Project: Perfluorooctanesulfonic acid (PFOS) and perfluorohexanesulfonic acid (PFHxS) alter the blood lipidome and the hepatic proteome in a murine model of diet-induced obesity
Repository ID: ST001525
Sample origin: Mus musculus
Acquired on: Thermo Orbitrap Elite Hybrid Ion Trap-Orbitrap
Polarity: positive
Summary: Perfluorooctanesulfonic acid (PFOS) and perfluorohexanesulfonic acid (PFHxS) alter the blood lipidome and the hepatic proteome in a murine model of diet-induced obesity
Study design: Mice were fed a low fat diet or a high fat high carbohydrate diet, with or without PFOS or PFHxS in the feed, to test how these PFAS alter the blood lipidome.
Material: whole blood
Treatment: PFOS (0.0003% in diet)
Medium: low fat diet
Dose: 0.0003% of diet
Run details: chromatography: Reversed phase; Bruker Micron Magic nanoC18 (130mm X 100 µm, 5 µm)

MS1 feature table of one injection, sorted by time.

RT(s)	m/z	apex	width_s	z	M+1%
827	456.864	1.0e3	15	-	-
831	850.251	2.8e3	13	1	83
834	817.212	1.1e3	17	-	-
836	815.214	2.2e3	20	-	-
848	356.073	5.7e3	33	-	-
851	449.121	1.5e3	42	-	-
853	850.251	2.2e3	13	-	-
861	550.217	2.5e3	340	-	-
861	471.096	1.1e3	76	-	-
871	579.106	9.2e3	1010	-	-
874	832.240	9.7e2	31	-	-
877	565.071	1.6e3	349	-	-
880	452.881	2.2e3	16	-	-
880	376.899	1.2e3	43	-	-
882	670.174	1.3e3	43	-	-
883	684.203	1.9e4	98	1	49
883	758.221	4.2e3	107	1	53
883	651.145	3.9e3	18	1	47
883	580.124	1.4e3	93	1	39
883	743.193	1.2e3	16	1	44
883	690.158	1.1e3	13	-	-
883	761.220	9.5e2	21	-	-
887	523.140	1.1e3	39	-	-
890	452.870	4.5e3	14	-	-
890	456.864	1.6e3	14	-	-
891	430.888	1.4e4	16	1	9
891	428.891	6.7e3	16	-	-
891	434.882	4.6e3	16	1	12
891	454.867	3.5e3	14	-	-
891	450.873	2.7e3	12	-	-
893	356.073	5.0e3	30	-	-
897	433.889	1.1e3	20	-	-
907	451.122	1.3e3	20	-	-
920	709.825	1.1e3	17	-	-
922	815.214	3.0e3	7	1	80
923	452.870	1.9e3	9	-	-
940	452.870	3.8e3	11	-	-
940	454.867	3.3e3	11	-	-
940	450.873	2.1e3	13	-	-
940	456.864	1.1e3	10	-	-
941	430.888	1.4e4	8	1	10
941	428.891	7.1e3	7	1	11
941	434.882	5.3e3	7	-	-
941	436.879	1.1e3	9	-	-
947	469.106	1.1e3	22	-	-
947	469.329	9.7e2	30	-	-
963	430.888	7.4e3	12	-	-
963	432.885	6.7e3	10	-	-
963	428.891	4.2e3	8	-	-
963	454.867	1.3e3	15	-	-
965	434.882	3.2e3	8	-	-
966	430.914	5.5e3	57	-	-
966	515.891	3.0e3	56	-	-
974	872.818	1.1e3	64	-	-
977	577.262	1.9e3	10	-	-
985	432.885	6.0e3	9	1	11
985	645.849	2.6e3	146	-	-
985	816.214	1.3e3	12	1	62
991	838.838	2.9e3	119	-	-
991	832.821	2.2e3	133	-	-
991	923.816	1.9e3	22	-	-
991	917.799	1.2e3	57	-	-
992	974.812	1.6e3	83	-	-
995	430.888	1.2e4	13	1	10
995	428.891	5.7e3	13	-	-
995	434.882	4.5e3	12	-	-
995	452.870	3.5e3	13	-	-
995	454.867	3.5e3	12	-	-
995	450.873	2.2e3	12	-	-
995	495.148	1.5e3	8	-	-
995	436.879	1.3e3	29	-	-
995	456.864	1.3e3	23	-	-
999	618.830	1.2e3	82	-	-
1000	730.827	1.3e3	32	-	-
1008	624.847	9.5e2	20	-	-
1016	696.846	4.3e3	133	-	-
1016	424.897	1.6e3	82	-	-
1016	1110.788	1.1e3	56	-	-
1017	702.863	3.3e3	147	-	-
1017	781.824	2.1e3	74	-	-
1017	509.874	1.1e3	79	-	-
1020	376.899	1.0e3	48	-	-
1021	360.032	1.2e3	9	-	-
1029	760.822	1.3e3	201	-	-
1035	566.888	4.1e3	90	-	-
1037	389.178	1.6e4	11	1	16
1037	367.196	3.6e3	12	1	25
1048	350.187	3.2e3	14	-	-
1048	736.843	1.4e3	64	-	-
1048	379.916	1.4e3	90	-	-
1051	968.796	1.4e3	23	-	-
1051	374.102	1.3e3	21	-	-
1054	409.205	1.3e3	18	-	-
1057	787.841	2.9e3	132	-	-
1057	651.866	2.8e3	92	-	-
1064	356.073	5.1e3	68	-	-
1065	579.169	1.6e3	24	-	-
1068	574.856	1.1e3	12	-	-
1071	363.163	4.5e3	12	1	16
1071	389.178	1.8e3	19	-	-
1071	358.207	1.4e3	13	-	-
1073	1059.791	1.3e3	10	-	-
1076	560.871	3.9e3	161	-	-
1077	600.869	1.6e3	16	-	-
1081	452.870	1.4e3	35	-	-
1086	531.892	1.2e3	67	-	-
1094	454.867	1.5e3	23	-	-
1102	428.249	9.3e3	16	1	19
1105	411.223	1.8e4	12	1	21
1105	569.179	1.9e3	12	-	-
1105	395.080	9.6e2	91	-	-
1107	815.214	3.7e3	8	1	62
1107	539.267	1.2e3	41	-	-
1112	401.214	1.5e3	54	-	-
1114	388.254	2.1e4	12	1	15
1114	371.227	1.9e4	10	1	17
1115	453.231	1.7e3	15	-	-
1118	448.275	1.0e3	18	-	-
1125	430.888	2.2e4	6	-	-
1125	432.885	1.7e4	6	1	9
1125	452.870	8.6e3	6	-	-
1125	454.867	7.5e3	6	-	-
1125	450.873	4.6e3	6	-	-
1125	356.073	4.4e3	74	-	-
1125	601.213	2.7e3	13	1	19
1126	596.258	2.1e3	17	1	23
1126	498.115	1.0e3	10	-	-
1128	623.195	4.2e3	13	1	26
1128	447.184	1.2e3	9	-	-
1128	415.194	1.2e3	26	-	-
1128	618.240	1.0e3	15	-	-
1129	583.201	2.7e3	18	-	-
1129	561.219	1.3e3	17	-	-
1129	551.217	1.0e3	41	-	-
1134	428.891	8.0e3	9	-	-
1135	407.189	6.6e3	10	1	18
1135	385.207	1.7e3	10	-	-
1135	556.263	1.5e3	25	-	-
1135	495.148	1.1e3	17	-	-
1139	402.233	2.9e3	12	-	-
1142	433.204	1.3e4	15	1	14
1142	411.222	3.5e3	15	1	23
1142	428.249	1.3e3	13	-	-
1147	355.173	1.0e3	162	-	-
1151	430.888	1.3e4	9	1	11
1151	428.891	6.6e3	10	-	-
1151	452.870	4.3e3	9	-	-
1151	434.882	4.0e3	10	-	-
1151	454.867	3.6e3	9	-	-
1151	450.873	2.2e3	9	-	-
1151	456.864	1.7e3	9	-	-
1151	436.879	1.3e3	17	-	-
1151	409.115	1.1e3	34	-	-
1156	583.293	1.5e3	41	1	39
1156	578.338	9.8e2	44	-	-
1161	493.204	1.6e3	12	-	-
1162	613.205	3.5e3	12	-	-
1165	492.301	1.6e3	15	-	-
1167	651.866	1.4e3	18	-	-
1169	497.257	2.4e3	18	-	-
1169	453.210	1.3e3	13	-	-
1173	452.870	4.2e3	11	-	-
1173	454.867	2.7e3	12	-	-
1173	377.145	2.1e3	14	-	-
1173	450.873	1.8e3	10	-	-
1173	456.864	1.3e3	12	-	-
1173	433.888	1.1e3	12	-	-
1175	498.115	3.0e3	13	1	29
1175	623.258	1.3e3	17	-	-
1177	667.222	7.2e3	24	1	31
1177	645.240	3.7e3	22	1	34
1177	662.266	3.4e3	19	1	29
1177	657.311	1.3e3	28	-	-
1177	661.205	1.1e3	16	-	-
1179	640.285	3.6e3	20	1	35
1179	491.210	1.5e3	16	-	-
1179	357.188	1.4e3	49	1	36
1181	627.839	1.4e3	11	-	-
1181	374.102	1.1e3	46	-	-
1188	627.226	2.9e3	19	1	27
1188	600.289	2.0e3	26	-	-
1188	579.169	1.6e3	22	-	-
1188	605.245	1.5e3	19	-	-
1188	622.271	1.5e3	22	-	-
1188	476.198	1.3e3	121	-	-
1188	474.239	9.8e2	60	-	-
1188	816.214	9.3e2	98	-	-
1191	451.215	7.9e3	13	1	18
1191	381.022	6.6e3	18	1	20
1191	446.259	4.9e3	13	1	23
1191	429.233	2.3e3	12	-	-
1191	521.336	1.7e3	24	-	-
1191	376.066	1.3e3	18	-	-
1191	395.062	1.0e3	49	-	-
1191	551.217	1.0e3	70	-	-
1194	627.320	2.2e3	34	1	42
1196	359.052	1.8e3	45	1	22
1196	443.141	1.5e3	144	-	-
1198	477.231	2.5e4	14	1	21
1198	455.249	9.7e3	14	1	21
1198	472.275	6.3e3	18	1	22
1198	622.364	1.6e3	32	1	39
1198	605.338	1.0e3	37	-	-
1200	377.178	2.0e3	16	-	-
1203	684.203	2.0e4	54	-	-
1203	686.199	6.9e3	53	1	42
1203	758.221	4.1e3	68	1	67
1203	473.236	3.6e3	81	-	-
1203	608.847	1.0e3	36	-	-
1208	657.232	4.7e3	14	1	27
1208	537.231	3.1e3	17	1	32
1208	481.181	1.2e3	8	-	-
1208	459.199	1.0e3	19	-	-
1214	541.283	2.1e3	17	1	29
1214	536.328	1.8e3	18	-	-
1217	452.870	6.0e3	10	-	-
1217	454.867	4.5e3	10	-	-
1217	497.236	2.1e3	12	-	-
1217	389.251	1.8e3	10	-	-
1217	431.891	1.7e3	10	-	-
1217	456.864	1.6e3	16	-	-
1217	557.095	9.7e2	79	-	-
1220	706.292	2.6e3	28	1	36
1220	498.115	1.8e3	19	-	-
1220	667.284	1.5e3	33	-	-
1221	689.266	3.0e3	27	1	32
1223	711.248	6.1e3	25	1	24
1223	684.310	4.0e3	28	1	31
1223	701.337	1.2e3	57	-	-
1225	566.888	2.5e3	13	-	-
1225	515.891	1.7e3	16	-	-
1226	430.888	1.4e4	10	-	-
1226	432.885	1.2e4	10	-	-
1226	428.891	7.2e3	12	-	-
1226	452.870	4.9e3	10	-	-
1226	434.882	4.1e3	12	-	-
1226	454.867	4.1e3	10	-	-
1226	450.873	2.5e3	10	-	-
1226	452.880	2.3e3	10	-	-
1226	456.864	1.7e3	14	-	-
1226	436.879	1.4e3	10	-	-
1230	666.391	1.6e3	46	1	37
1230	530.280	1.2e3	34	-	-
1233	671.346	2.6e3	15	1	27
1233	565.362	2.3e3	26	-	-
1233	671.253	2.3e3	13	-	-
1233	535.236	2.2e3	13	-	-
1233	644.316	2.2e3	16	1	29
1233	397.183	1.4e3	180	-	-
1233	443.225	1.4e3	36	-	-
1233	649.271	1.4e3	16	-	-
1233	666.298	1.4e3	13	-	-
1233	367.119	1.1e3	28	-	-
1233	627.289	9.5e2	16	-	-
1235	615.139	4.9e3	335	-	-
1235	469.082	1.6e3	356	-	-
1235	649.364	1.3e3	42	-	-
1235	688.199	1.1e3	107	-	-
1235	743.193	1.1e3	224	-	-
1235	832.240	9.8e2	78	-	-
1243	495.241	4.6e3	17	1	17
1243	490.286	4.1e3	14	-	-
1243	369.106	2.1e3	15	-	-
1243	473.259	1.8e3	14	-	-
1243	507.101	1.7e3	442	-	-
1245	539.162	6.8e3	451	-	-
1245	483.076	1.0e3	154	-	-
1245	625.237	9.9e2	203	-	-
1247	516.301	1.3e4	13	1	25
1247	461.199	1.1e3	13	-	-
1249	499.275	1.5e4	13	1	20
1249	369.188	1.3e3	75	-	-
1249	657.232	1.0e3	7	-	-
1252	685.203	1.0e4	45	-	-
1252	399.199	8.9e3	36	1	19
1252	701.258	5.3e3	14	1	25
1252	613.181	5.3e3	518	-	-
1252	581.257	4.9e3	13	1	30
1252	616.139	2.2e3	226	1	65
1252	585.309	2.2e3	10	-	-
1252	580.354	2.1e3	16	1	37
1252	689.158	2.0e3	24	1	47
1252	760.219	1.8e3	100	1	54
1252	670.174	1.3e3	229	-	-
1252	511.191	1.2e3	15	-	-
1252	421.329	1.1e3	123	-	-
1255	652.145	1.7e3	79	-	-
1255	597.152	1.0e3	92	-	-
1257	376.899	1.3e3	40	-	-
1258	579.262	2.2e3	34	-	-
1258	421.205	2.0e3	13	-	-
1258	416.249	1.4e3	11	-	-
1258	469.105	1.3e3	42	-	-
1261	541.262	2.3e3	10	-	-
1263	607.210	1.8e3	255	-	-
1265	755.274	3.3e3	16	1	31
1265	715.372	2.3e3	24	1	37
1265	424.897	9.9e2	51	-	-
1268	728.337	2.6e3	22	-	-
1268	431.092	2.6e3	70	-	-
1268	750.318	2.2e3	16	1	41
1268	733.292	2.0e3	16	1	38
1268	745.363	1.5e3	16	-	-
1268	693.390	1.1e3	37	-	-
1268	711.310	9.5e2	15	-	-
1270	389.132	2.3e3	15	2	34
1270	710.416	1.5e3	37	1	48
1270	597.132	1.0e3	246	-	-
1272	696.846	3.8e3	28	-	-
1272	452.881	2.0e3	28	-	-
1272	533.191	1.9e3	326	-	-
1272	574.307	1.7e3	32	-	-
1272	781.824	1.6e3	49	-	-
1272	736.843	1.2e3	51	-	-
1272	974.812	1.2e3	9	-	-
1272	968.796	9.8e2	14	-	-
1273	560.871	3.4e3	37	-	-
1273	645.849	2.4e3	14	-	-
1273	787.841	2.2e3	41	-	-
1273	838.838	1.8e3	23	-	-
1273	832.821	1.4e3	56	-	-
1273	688.342	1.1e3	23	-	-
1277	702.863	2.4e3	30	-	-
1277	379.916	1.2e3	50	-	-
1279	620.371	9.5e2	25	-	-
1282	539.267	4.1e3	11	1	28
1282	614.178	2.0e3	432	-	-
1282	428.204	1.9e3	11	-	-
1282	471.096	1.3e3	143	-	-
1282	599.390	9.8e2	57	-	-
1285	534.312	3.9e3	11	1	25
1285	517.286	2.0e3	11	-	-
1286	540.158	2.3e3	300	-	-
1286	629.336	1.1e3	17	-	-
1288	560.328	2.4e4	17	1	24
1288	543.301	2.2e4	22	1	28
1288	624.380	2.2e3	15	-	-
1290	625.283	4.7e3	12	-	-
1290	453.343	1.6e3	19	-	-
1293	477.231	8.8e3	16	-	-
1293	433.204	3.5e3	16	-	-
1293	745.283	3.5e3	16	1	33
1293	475.325	1.4e3	22	-	-
1296	538.162	2.2e4	455	-	-
1296	541.121	1.4e4	450	-	-
1296	543.117	3.7e3	418	-	-
1296	759.398	2.4e3	25	1	26
1296	391.194	2.3e3	59	-	-
1296	431.092	2.3e3	22	-	-
1296	585.289	2.2e3	16	-	-
1296	550.217	2.2e3	282	-	-
1296	624.236	2.0e3	417	-	-
1296	754.443	1.8e3	31	1	45
1296	698.255	1.2e3	156	-	-
1301	411.145	4.7e3	22	2	31
1301	623.288	2.5e3	28	1	33
1301	799.300	1.8e3	17	-	-
1301	772.363	1.4e3	36	-	-
1301	794.345	1.1e3	20	-	-
1301	408.137	9.5e2	22	-	-
1301	670.151	9.4e2	108	-	-
1309	381.225	6.7e3	24	1	21
1309	465.230	1.5e3	31	-	-
1309	633.370	1.4e3	61	-	-
1309	545.787	9.9e2	41	-	-
1310	618.333	2.3e3	28	1	41
1310	460.275	1.5e3	12	-	-
1311	653.415	1.7e3	14	-	-
1311	601.307	1.2e3	24	-	-
1311	365.136	9.6e2	42	-	-
1314	803.424	2.4e3	30	1	34
1314	413.207	2.1e3	48	-	-
1314	798.469	2.0e3	26	1	52
1314	567.801	1.0e3	26	-	-
1317	413.077	3.6e3	53	1	33
1317	815.214	1.1e3	57	-	-
1317	379.209	1.0e3	60	-	-
1318	430.888	2.2e4	10	1	8
1318	428.891	1.0e4	10	-	-
1318	434.882	7.5e3	10	-	-
1318	452.870	7.2e3	10	-	-
1318	454.867	6.2e3	10	-	-
1318	578.338	4.2e3	17	1	28
1318	450.873	3.6e3	10	-	-
1318	583.294	2.5e3	18	-	-
1318	456.864	2.3e3	13	-	-
1318	419.316	1.9e3	175	-	-
1318	436.879	1.9e3	19	-	-
1318	389.251	1.8e3	30	-	-
1318	668.406	1.5e3	17	-	-
1320	402.216	1.6e3	38	-	-
1320	561.311	1.5e3	22	-	-
1324	499.275	1.2e4	17	1	27
1324	455.249	7.1e3	17	-	-
1324	669.309	3.7e3	14	-	-
1324	391.225	2.0e3	25	-	-
1324	367.173	1.1e3	239	-	-
1328	587.327	2.9e4	17	1	26
1328	521.257	2.4e4	17	1	23
1328	477.231	1.4e4	15	1	18
